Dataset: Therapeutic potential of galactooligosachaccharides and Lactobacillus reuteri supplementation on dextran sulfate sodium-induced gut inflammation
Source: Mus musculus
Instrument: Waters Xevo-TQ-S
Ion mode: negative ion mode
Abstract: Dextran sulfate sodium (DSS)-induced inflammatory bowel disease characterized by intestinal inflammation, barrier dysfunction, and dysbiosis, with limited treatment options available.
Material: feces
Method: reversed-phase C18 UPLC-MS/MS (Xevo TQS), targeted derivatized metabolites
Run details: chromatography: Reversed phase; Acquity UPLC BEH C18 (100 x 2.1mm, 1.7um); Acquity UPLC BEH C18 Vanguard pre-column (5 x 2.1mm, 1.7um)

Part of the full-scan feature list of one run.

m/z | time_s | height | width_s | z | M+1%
360.400 | 521 | 4.1e3 | 1 | - | -
526.080 | 521 | 1.1e4 | 1 | - | -
357.400 | 522 | 1.2e4 | 1 | - | -
599.000 | 523 | 7.7e3 | 2 | - | -
550.100 | 523 | 2.3e4 | 1 | - | -
281.100 | 523 | 2.6e4 | 1 | - | -
528.000 | 523 | 3.7e3 | 1 | - | -
540.000 | 525 | 6.4e4 | 2 | - | -
526.080 | 525 | 1.5e3 | 1 | - | -
281.100 | 526 | 9.1e3 | 1 | - | -
278.100 | 527 | 1.0e4 | 1 | - | -
360.400 | 527 | 1.6e3 | 2 | - | -
542.200 | 528 | 7.1e6 | 3 | - | -
502.100 | 528 | 1.4e6 | 2 | - | -
264.100 | 528 | 1.1e5 | 2 | - | -
498.100 | 529 | 1.6e4 | 2 | - | -
357.400 | 530 | 8.6e3 | 2 | - | -
528.000 | 530 | 9.0e3 | 2 | - | -
528.000 | 532 | 7.4e2 | 1 | - | -
264.100 | 533 | 4.5e4 | 3 | - | -
278.100 | 535 | 1.6e4 | 1 | - | -
357.400 | 535 | 1.5e4 | 2 | - | -
526.080 | 538 | 5.9e4 | 2 | - | -
528.000 | 539 | 1.4e4 | 2 | - | -
502.100 | 539 | 7.7e3 | 2 | - | -
357.400 | 539 | 1.7e3 | 1 | - | -
542.200 | 540 | 2.2e7 | 3 | - | -
281.100 | 541 | 2.4e3 | 2 | - | -
278.100 | 543 | 3.2e5 | 3 | - | -
540.000 | 543 | 1.9e5 | 4 | - | -
264.100 | 543 | 1.8e5 | 2 | - | -
357.400 | 544 | 2.5e4 | 1 | - | -
547.200 | 545 | 9.4e4 | 2 | - | -
564.100 | 545 | 1.6e4 | 1 | - | -
526.080 | 547 | 3.9e3 | 1 | - | -
281.100 | 549 | 8.0e3 | 1 | - | -
528.000 | 551 | 1.0e4 | 1 | - | -
542.200 | 552 | 4.5e6 | 3 | - | -
264.100 | 552 | 2.1e4 | 2 | - | -
498.100 | 552 | 2.0e4 | 4 | - | -
278.100 | 553 | 2.3e4 | 2 | - | -
526.080 | 553 | 1.8e3 | 2 | - | -
540.000 | 556 | 4.9e5 | 3 | - | -
357.400 | 556 | 9.0e3 | 1 | - | -
278.100 | 556 | 8.8e3 | 2 | - | -
550.100 | 558 | 1.2e7 | 3 | - | -
357.400 | 558 | 6.9e3 | 2 | - | -
264.100 | 558 | 4.5e3 | 1 | - | -
278.100 | 559 | 1.1e4 | 1 | - | -
526.080 | 560 | 3.1e3 | 3 | - | -
278.100 | 561 | 1.0e4 | 2 | - | -
357.400 | 561 | 8.1e3 | 1 | - | -
264.100 | 562 | 9.1e3 | 4 | - | -
540.000 | 563 | 6.8e4 | 4 | - | -
360.400 | 563 | 1.2e4 | 1 | - | -
599.000 | 564 | 2.9e3 | 2 | - | -
643.200 | 564 | 1.1e6 | 5 | - | -
550.100 | 565 | 2.6e7 | 3 | - | -
278.100 | 566 | 1.4e4 | 1 | - | -
357.400 | 568 | 9.4e3 | 2 | - | -
540.000 | 570 | 4.2e5 | 3 | - | -
599.000 | 571 | 3.8e3 | 4 | - | -
526.080 | 572 | 7.9e5 | 3 | - | -
264.100 | 572 | 1.4e5 | 3 | - | -
528.000 | 572 | 4.9e5 | 2 | - | -
564.100 | 573 | 6.9e3 | 3 | - | -
278.100 | 574 | 4.8e4 | 3 | - | -
542.200 | 577 | 6.4e4 | 6 | - | -
281.100 | 578 | 3.0e3 | 2 | - | -
357.400 | 579 | 1.8e6 | 3 | - | -
526.080 | 580 | 2.0e5 | 3 | - | -
278.100 | 580 | 1.3e4 | 1 | - | -
264.100 | 580 | 8.6e3 | 2 | - | -
360.400 | 580 | 8.0e3 | 2 | - | -
528.000 | 582 | 1.9e4 | 1 | - | -
564.100 | 583 | 1.7e5 | 3 | - | -
264.100 | 585 | 9.0e3 | 2 | - | -
542.200 | 586 | 2.0e5 | 4 | - | -
603.000 | 587 | 1.8e6 | 3 | - | -
599.000 | 587 | 2.7e3 | 2 | - | -
264.100 | 588 | 1.3e4 | 4 | - | -
281.100 | 588 | 1.0e6 | 3 | - | -
278.100 | 589 | 8.1e5 | 5 | - | -
540.000 | 589 | 2.4e4 | 2 | - | -
528.000 | 590 | 9.1e4 | 3 | - | -
526.080 | 591 | 1.7e6 | 3 | - | -
550.100 | 592 | 4.3e4 | 2 | - | -
360.400 | 593 | 4.8e3 | 2 | - | -
264.100 | 596 | 1.6e4 | 1 | - | -
603.000 | 596 | 1.4e4 | 4 | - | -
583.000 | 596 | 1.1e4 | 2 | - | -
542.200 | 597 | 1.1e6 | 3 | - | -
540.000 | 597 | 3.3e4 | 2 | - | -
357.400 | 597 | 1.4e6 | 4 | - | -
360.400 | 597 | 4.8e3 | 1 | - | -
564.100 | 599 | 6.8e4 | 3 | - | -
278.100 | 600 | 1.2e4 | 3 | - | -
